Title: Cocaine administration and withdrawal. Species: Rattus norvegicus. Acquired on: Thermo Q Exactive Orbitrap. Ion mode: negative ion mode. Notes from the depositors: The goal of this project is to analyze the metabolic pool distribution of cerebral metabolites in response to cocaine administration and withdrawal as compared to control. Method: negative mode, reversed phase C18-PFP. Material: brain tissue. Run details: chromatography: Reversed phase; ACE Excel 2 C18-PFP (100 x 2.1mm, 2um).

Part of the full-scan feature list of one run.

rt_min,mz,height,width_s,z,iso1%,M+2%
0.66,800.9,2.7e4,3,-,-,-
0.66,732.1,2.6e4,2,-,-,-
0.66,747.0,2.5e4,4,-,-,-
0.66,405.9,2.5e4,3,-,-,-
0.66,725.7,2.4e4,3,-,-,-
0.66,826.5,2.4e4,4,1,53,-
0.66,922.0,2.4e4,5,-,-,-
0.66,444.9,2.3e4,4,-,-,-
0.66,702.9,2.3e4,4,-,-,-
0.66,952.5,2.2e4,2,-,-,-
0.66,981.8,2.1e4,6,-,-,-
0.66,832.3,2.1e4,4,-,-,-
0.66,250.1,2.0e4,4,-,-,-
0.66,416.1,2.0e4,2,-,-,-
0.66,608.9,1.9e4,4,-,-,-
0.66,577.5,1.9e4,4,-,-,-
0.66,679.8,1.9e4,4,-,-,-
0.66,485.9,1.8e4,2,-,-,-
0.66,680.9,1.8e4,3,-,-,-
0.66,649.0,1.8e4,2,-,-,-
0.66,772.0,1.7e4,3,-,-,-
0.66,587.8,1.7e4,4,-,-,-
0.66,462.0,1.7e4,4,-,-,-
0.66,797.0,1.7e4,4,-,-,-
0.66,985.8,1.7e4,4,-,-,-
0.66,782.2,1.6e4,5,-,-,-
0.66,735.9,1.6e4,4,-,-,-
0.66,520.8,1.6e4,3,-,-,-
0.66,629.8,1.6e4,4,-,-,-
0.66,686.8,1.6e4,4,-,-,-
0.66,531.9,1.6e4,3,-,-,-
0.66,538.9,1.6e4,4,-,-,-
0.66,873.4,1.5e4,3,-,-,-
0.66,640.0,1.4e4,4,-,-,-
0.66,297.2,1.4e4,4,-,-,-
0.66,995.1,1.4e4,5,-,-,-
0.66,625.9,1.4e4,6,-,-,-
0.66,679.0,1.4e4,2,-,-,-
0.66,534.4,1.3e4,6,-,-,-
0.67,400.0,4.8e4,3,-,-,-
0.67,105.1,4.7e4,3,-,-,-
0.67,310.1,4.6e4,2,-,-,-
0.67,403.0,4.3e4,2,-,-,-
0.67,443.0,3.9e4,3,-,-,-
0.67,388.9,3.7e4,4,-,-,-
0.67,200.9,3.6e4,4,-,-,-
0.67,130.1,3.6e4,3,-,-,-
0.67,890.0,3.4e4,3,1,66,-
0.67,623.0,3.2e4,3,-,-,-
0.67,742.7,3.1e4,3,-,-,-
0.67,637.6,3.0e4,3,1,43,-
0.67,285.0,3.0e4,3,-,-,-
0.67,698.7,3.0e4,5,-,-,-
0.67,666.1,2.8e4,5,-,-,-
0.67,464.9,2.8e4,3,-,-,-
0.67,348.0,2.6e4,2,-,-,-
0.67,809.6,2.6e4,3,-,-,-
0.67,526.1,2.6e4,4,-,-,-
0.67,690.4,2.5e4,2,-,-,-
0.67,768.7,2.4e4,3,1,71,-
0.67,776.9,2.3e4,5,-,-,-
0.67,439.0,2.3e4,4,-,-,-
0.67,926.9,2.2e4,4,-,-,-
0.67,862.8,2.2e4,2,-,-,-
0.67,795.0,2.2e4,3,-,-,-
0.67,438.0,2.1e4,4,-,-,-
0.67,612.9,2.1e4,4,-,-,-
0.67,803.9,2.1e4,4,-,-,-
0.67,923.9,2.1e4,3,-,-,-
0.67,619.6,2.1e4,2,-,-,-
0.67,207.1,1.9e4,4,-,-,-
0.67,542.9,1.9e4,5,-,-,-
0.67,527.9,1.9e4,4,-,-,-
0.67,685.4,1.9e4,3,-,-,-
0.67,530.7,1.8e4,5,-,-,-
0.67,898.9,1.8e4,4,-,-,-
0.67,811.9,1.7e4,4,-,-,-
0.67,919.9,1.6e4,3,-,-,-
0.67,274.1,1.3e4,5,-,-,-
0.67,901.1,1.2e4,5,-,-,-
0.67,170.1,1.1e4,2,-,-,-
0.67,222.1,3.7e4,3,-,-,-
0.67,123.1,3.6e4,3,-,-,-
0.67,149.1,3.1e4,3,-,-,-
0.67,743.6,2.6e4,4,-,-,-
0.67,960.4,2.6e4,1,-,-,-
0.67,218.9,2.5e4,2,-,-,-
0.67,718.7,2.5e4,3,-,-,-
0.67,916.3,2.5e4,3,-,-,-
0.67,116.0,2.5e4,2,-,-,-
0.67,892.1,2.5e4,2,-,-,-
0.67,880.8,2.4e4,4,-,-,-
0.67,147.1,2.4e4,2,-,-,-
0.67,151.1,2.4e4,2,-,-,-
0.67,896.6,2.3e4,3,-,-,-
0.67,231.1,2.1e4,3,-,-,-
0.67,324.1,2.1e4,5,-,-,-
0.67,500.8,1.9e4,5,-,-,-
0.67,611.8,1.8e4,4,-,-,-
0.67,615.9,1.7e4,3,-,-,-
0.67,424.8,1.7e4,2,-,-,-
0.67,494.2,1.7e4,3,-,-,-
0.67,484.9,1.7e4,4,-,-,-
0.67,159.0,1.6e4,2,-,-,-
0.67,861.2,1.6e4,4,-,-,-
0.67,571.9,1.5e4,3,-,-,-
0.67,851.6,1.4e4,4,-,-,-
0.67,550.0,1.4e4,7,-,-,-
0.67,884.4,1.4e4,5,-,-,-
0.67,935.5,1.4e4,3,-,-,-
0.67,491.6,1.1e4,4,-,-,-
0.68,369.0,4.1e4,4,-,-,-
0.68,771.0,3.0e4,5,-,-,-
0.68,266.3,2.6e4,2,-,-,-
0.68,834.0,2.3e4,3,-,-,-
0.68,577.9,2.3e4,4,-,-,-
0.68,321.0,2.3e4,4,-,-,-
0.68,917.8,1.9e4,3,-,-,-
0.68,433.0,1.8e4,4,-,-,-
0.68,858.4,1.8e4,3,-,-,-
0.68,788.6,1.8e4,1,-,-,-
0.68,701.0,1.7e4,2,-,-,-
0.68,594.1,1.6e4,3,-,-,-
0.68,974.7,1.6e4,3,-,-,-
0.68,144.1,1.5e4,5,-,-,-
0.68,943.9,1.5e4,6,-,-,-
0.68,613.9,1.4e4,2,-,-,-
0.68,328.1,1.3e4,2,-,-,-
0.68,697.2,1.3e4,5,-,-,-
0.69,379.0,5.3e4,2,-,-,-
0.69,752.9,5.1e4,3,1,70,-
0.69,395.1,4.4e4,5,-,-,-
0.69,363.0,4.0e4,2,-,-,-
0.69,563.0,3.9e4,2,-,-,-
0.69,417.0,3.6e4,4,-,-,-
0.69,708.0,3.5e4,3,-,-,-
0.69,370.0,3.4e4,3,-,-,-
0.69,411.0,3.1e4,3,-,-,-
0.69,736.8,2.4e4,5,-,-,-
0.69,590.9,2.4e4,3,-,-,-
0.69,264.0,2.0e4,2,-,-,-
0.69,273.0,1.9e4,4,-,-,-
0.69,121.1,1.6e4,3,-,-,-
0.69,546.9,5.2e4,2,-,-,-
0.69,904.7,4.0e4,2,-,-,-
0.69,189.0,3.8e4,2,-,-,-
0.69,568.7,3.3e4,3,-,-,-
0.69,720.9,3.2e4,5,-,-,-
0.69,584.8,2.3e4,5,-,-,-
0.69,552.9,2.0e4,2,-,-,-
0.69,531.1,2.0e4,5,-,-,-
0.69,910.9,1.9e4,1,-,-,-
0.69,205.0,1.8e4,2,-,-,-
0.69,470.2,1.4e4,2,-,-,-
0.69,302.2,1.4e4,2,-,-,-
0.69,211.1,1.2e4,2,-,-,-
0.69,907.9,8.4e3,1,-,-,-
0.69,243.1,7.0e3,2,-,-,-
0.70,502.0,3.9e4,2,-,-,-
0.70,692.9,3.3e4,5,-,-,-
0.70,883.0,3.3e4,5,-,-,-
0.70,882.0,2.6e4,3,-,-,-
0.70,866.8,2.0e4,3,-,-,-
0.70,521.1,1.3e4,1,-,-,-
0.71,502.6,4.2e4,2,-,-,-
0.71,183.0,4.1e4,3,-,-,-
0.71,321.9,3.8e4,4,-,-,-
0.71,508.4,3.5e4,3,-,-,-
0.71,676.5,2.8e4,2,-,-,-
0.71,523.2,1.5e4,3,-,-,-
0.71,700.0,1.4e4,2,-,-,-
0.71,843.7,1.4e4,3,-,-,-
0.71,879.2,1.1e4,2,-,-,-
0.71,362.1,5.8e3,2,-,-,-
0.72,247.1,1.9e4,3,-,-,-
0.72,857.0,1.1e4,3,-,-,-
0.72,773.2,7.4e3,2,-,-,-
0.72,221.1,3.6e4,3,-,-,-
0.72,838.9,6.8e3,3,-,-,-
0.72,534.1,5.7e3,3,-,-,-
0.72,558.0,5.5e3,3,-,-,-
0.73,440.4,9.8e3,2,-,-,-
0.73,456.0,7.3e3,1,-,-,-
0.73,529.2,6.7e3,3,-,-,-
0.73,533.3,6.3e3,3,-,-,-
0.74,845.0,5.1e4,3,1,22,-
0.74,561.9,5.1e4,2,-,-,-
0.74,100.1,1.6e4,3,-,-,-
0.74,439.2,1.4e4,3,-,-,-
0.74,283.2,1.1e4,3,-,-,-
0.74,658.1,2.7e4,5,1,34,-
0.74,220.0,2.5e4,3,-,-,-
0.74,441.1,1.5e4,2,1,36,-
0.74,380.1,1.3e4,3,-,-,-
0.74,724.0,1.1e4,3,-,-,-
0.74,317.2,6.1e3,4,-,-,-
0.74,265.3,5.7e3,3,-,-,-
0.74,538.2,5.6e3,5,-,-,-
0.74,140.0,5.5e3,5,-,-,-
0.75,394.2,1.2e4,4,-,-,-
0.75,446.0,5.8e3,2,-,-,-
0.76,233.2,1.6e4,3,1,20,-
0.76,443.0,9.1e3,5,-,-,-
0.76,473.7,7.7e3,4,-,-,-
0.77,225.1,3.4e4,3,1,12,-
0.77,316.2,3.0e4,4,-,-,-
0.77,419.9,1.2e4,2,-,-,-
0.77,648.2,8.1e3,3,-,-,-
0.77,412.0,5.6e3,2,-,-,-
0.77,408.0,3.4e4,3,1,25,7
0.77,278.1,2.2e4,2,-,-,-
0.77,144.1,1.8e4,2,-,-,-
0.77,448.2,8.7e3,5,1,41,-
0.77,421.0,7.8e3,3,-,-,-
0.77,479.0,7.5e3,2,1,49,-
0.77,372.2,7.1e3,4,-,-,-
0.77,649.1,6.5e3,4,1,62,-
0.78,251.2,2.9e4,2,-,-,-
0.78,531.7,1.6e4,3,-,-,-
0.78,351.2,8.7e3,2,-,-,-
0.78,239.2,8.7e3,5,-,-,-
0.78,407.3,6.8e3,3,-,-,-
0.78,302.2,6.6e3,3,-,-,-
0.78,264.1,6.5e3,7,-,-,-
0.78,274.2,6.3e3,3,-,-,-
0.78,275.1,5.9e3,2,-,-,-
0.79,299.1,2.7e4,3,1,20,15
0.79,756.7,1.8e4,3,-,-,-
0.79,296.2,6.2e3,3,-,-,-
0.79,795.1,6.0e3,2,-,-,-
0.79,435.2,5.6e3,4,1,43,-
0.80,335.2,2.4e4,3,1,18,-
0.80,485.0,2.1e4,2,1,29,-
0.80,216.1,8.0e3,3,-,-,-
0.80,405.2,6.6e3,2,-,-,-
0.80,256.1,4.1e4,2,1,25,11
0.80,425.0,3.6e4,2,-,-,-
0.80,383.2,3.5e4,2,1,21,8
0.80,601.2,2.2e4,4,1,30,12
0.80,892.8,1.2e4,4,-,-,-
0.80,424.2,1.0e4,3,-,-,-
0.80,262.1,1.0e4,3,-,-,-
0.80,840.2,7.9e3,2,1,54,-
0.80,691.2,7.2e3,2,1,52,-
0.80,565.1,7.1e3,2,1,47,-
0.80,524.3,5.5e3,4,-,-,-
0.81,892.9,2.7e4,3,1,45,14
0.81,760.1,1.5e4,2,1,30,-
0.81,845.0,1.4e4,2,-,-,-
0.81,886.0,1.1e4,2,1,43,-
0.81,181.1,1.0e4,3,-,-,-
0.81,548.3,9.7e3,3,-,-,-
0.81,705.1,8.0e3,3,-,-,-
0.81,685.3,6.8e3,2,-,-,-
0.81,85.1,6.5e3,2,-,-,-
0.82,201.1,8.0e3,3,-,-,-
0.82,194.1,6.6e3,5,-,-,-
0.82,288.2,6.4e3,2,-,-,-
0.82,321.2,5.4e3,2,-,-,-
0.82,325.2,8.1e3,3,1,25,-
0.82,292.2,7.9e3,2,1,22,-
0.82,196.1,7.6e3,2,-,-,-
0.82,294.2,5.5e3,2,-,-,-
0.83,197.1,3.3e4,2,1,12,-
0.83,266.1,2.8e4,2,-,-,-
0.83,236.1,1.5e4,2,-,-,-
0.83,647.1,9.3e3,2,-,-,-
0.83,168.1,5.6e3,2,-,-,-
0.84,222.1,4.0e4,2,1,10,9
0.84,215.2,1.1e4,2,-,-,-
0.84,206.1,1.0e4,2,1,22,-
0.84,932.2,5.6e3,3,-,-,-
0.85,359.2,2.3e4,2,1,21,-
0.85,839.1,1.8e4,3,-,-,-
0.85,820.1,9.4e3,3,1,37,17
0.85,276.1,8.7e3,2,-,-,-
0.85,545.3,6.4e3,3,1,44,-
0.86,763.2,2.4e4,7,-,-,-
0.86,710.9,1.8e4,2,1,30,13
0.86,845.1,7.5e3,2,-,-,-
0.87,382.1,4.5e4,2,-,-,-
0.87,235.0,3.9e4,2,-,-,-
0.87,817.1,3.9e4,2,1,34,-
0.87,387.0,1.8e4,2,-,-,-
0.87,262.1,1.3e4,3,-,-,-
0.87,455.9,7.2e3,2,1,37,19
0.88,172.1,9.4e3,2,-,-,-
0.88,302.9,7.1e3,3,-,-,-
0.88,237.1,6.9e3,3,-,-,-
0.88,208.1,6.9e3,4,-,-,-
0.88,178.0,6.1e3,2,-,-,-
0.88,228.2,5.8e3,2,-,-,-
0.88,567.2,5.4e3,2,1,42,-
0.89,318.1,1.0e4,2,1,29,12
0.89,461.1,7.1e3,3,-,-,-
0.89,288.2,6.7e3,2,-,-,-
0.89,280.2,6.1e3,2,-,-,-
0.89,764.3,6.6e3,7,-,-,-
0.90,540.2,1.9e4,2,1,29,-
0.90,712.0,5.4e3,3,1,39,-
0.91,199.1,1.3e4,3,-,-,-
0.91,647.0,7.5e3,2,1,26,-
0.91,297.2,6.6e3,2,-,-,-
0.92,333.1,1.2e4,2,1,27,-
0.92,346.2,9.1e3,2,-,-,-
0.92,587.0,8.4e3,4,-,-,-
0.92,482.3,6.5e3,3,1,34,-
0.93,265.1,2.0e4,2,1,20,-
0.93,612.3,6.4e3,2,1,45,18
0.93,352.1,5.8e3,2,-,-,-
0.94,201.1,5.1e4,3,1,13,-
0.94,867.1,2.5e4,2,1,34,-
0.94,393.1,9.2e3,3,1,27,-
0.94,357.1,1.8e4,2,-,-,-
0.94,263.1,1.2e4,2,-,-,-
0.94,949.1,9.2e3,2,1,41,-
0.94,200.3,6.0e3,3,-,-,-
0.94,441.2,5.6e3,5,-,-,-
0.95,123.0,8.9e3,2,-,-,-
0.95,205.1,7.3e3,3,-,-,-
0.95,589.1,6.4e3,2,1,29,-
0.95,150.0,5.7e3,4,-,-,-
0.96,372.1,2.6e4,2,1,24,-
0.96,305.1,2.4e4,2,1,21,8
0.96,187.1,1.3e4,3,1,17,-
0.97,245.1,1.3e4,2,1,17,-
0.98,413.2,1.7e4,4,-,-,-
0.98,767.1,7.4e3,6,1,42,-
0.98,243.0,1.6e4,2,1,21,-
0.98,926.3,6.3e3,11,-,-,-
0.99,363.0,3.8e4,2,1,20,4
0.99,111.0,1.9e4,2,-,-,-
0.99,147.0,1.5e4,2,-,-,-
1.00,249.1,1.0e4,2,1,19,-
1.02,349.3,2.1e4,2,1,20,18
1.02,925.2,1.9e4,10,-,-,-
1.02,262.1,8.3e3,2,1,19,29
1.03,196.0,1.3e4,2,-,-,-
1.04,978.3,3.5e4,4,-,-,-
1.04,631.1,2.5e4,2,1,35,25
1.04,302.9,2.4e4,2,1,23,-
1.04,121.0,1.8e4,4,-,-,-
1.04,397.1,1.6e4,2,1,16,15
1.04,447.2,1.0e4,2,-,-,-
1.04,154.0,1.0e4,3,-,-,-
1.04,271.1,8.6e3,3,-,-,-
1.04,245.1,8.3e3,3,-,-,-
1.04,337.1,7.2e3,3,-,-,-
1.04,628.2,5.4e3,2,-,-,-
1.04,148.0,4.1e4,2,1,13,-
1.04,253.1,2.1e4,3,-,-,-
1.04,533.2,1.7e4,2,1,27,13
1.04,145.1,1.3e4,2,-,-,-
1.04,729.1,9.1e3,2,1,26,13
1.05,217.0,1.3e4,2,1,18,-
1.05,976.0,9.9e3,3,1,49,-
1.06,242.0,3.4e4,2,1,11,9
1.07,254.1,1.8e4,3,-,-,-
1.08,183.0,4.9e4,7,-,-,-
1.08,165.0,2.7e4,7,-,-,-
1.08,413.1,1.5e4,3,1,24,14
1.08,665.1,6.3e3,3,1,28,-
1.09,865.0,6.1e3,4,1,35,-
1.10,269.1,1.3e4,2,1,16,-
1.11,299.1,4.1e4,3,-,-,-
1.12,276.1,2.0e4,4,-,-,-
1.13,355.1,2.0e4,3,1,23,-
1.13,577.2,1.9e4,4,1,27,-
1.13,346.1,1.4e4,2,1,14,6
1.13,168.1,1.2e4,2,-,-,-
1.13,286.1,1.0e4,2,-,-,-
1.13,632.1,8.9e3,3,1,36,8
1.13,322.2,5.7e3,2,1,36,-
1.13,300.2,7.2e3,4,-,-,-
1.14,233.0,1.3e4,2,1,12,-
1.17,929.1,6.0e3,2,1,41,-
1.17,494.2,3.1e4,3,1,32,12
1.17,359.2,1.1e4,3,-,-,-
1.17,329.1,9.0e3,6,1,37,-
1.17,287.2,5.7e3,2,-,-,-
1.18,135.0,3.9e4,3,1,7,-
1.19,413.2,9.4e3,2,-,-,-
1.19,216.1,6.5e3,3,1,25,-
1.20,358.1,2.3e4,2,-,-,-
1.20,180.1,2.2e4,3,1,17,-
1.20,235.0,1.1e4,5,-,-,-
1.24,191.1,1.6e4,4,-,-,-
1.24,469.1,6.1e3,3,-,-,-
1.24,277.2,5.8e3,5,-,-,-
1.25,206.1,2.4e4,3,-,-,-
1.25,236.1,1.9e4,4,-,-,-
1.25,446.9,1.8e4,2,1,30,-
1.25,466.0,1.8e4,3,1,20,-
1.27,461.3,7.2e3,2,1,34,-
1.27,494.8,6.5e3,3,-,-,-
1.28,243.1,1.9e4,3,1,21,-
1.29,234.1,6.0e3,2,-,-,-
1.29,335.1,1.3e4,2,1,27,17
1.30,575.3,3.2e4,3,1,24,7
1.30,342.2,1.2e4,2,1,19,-
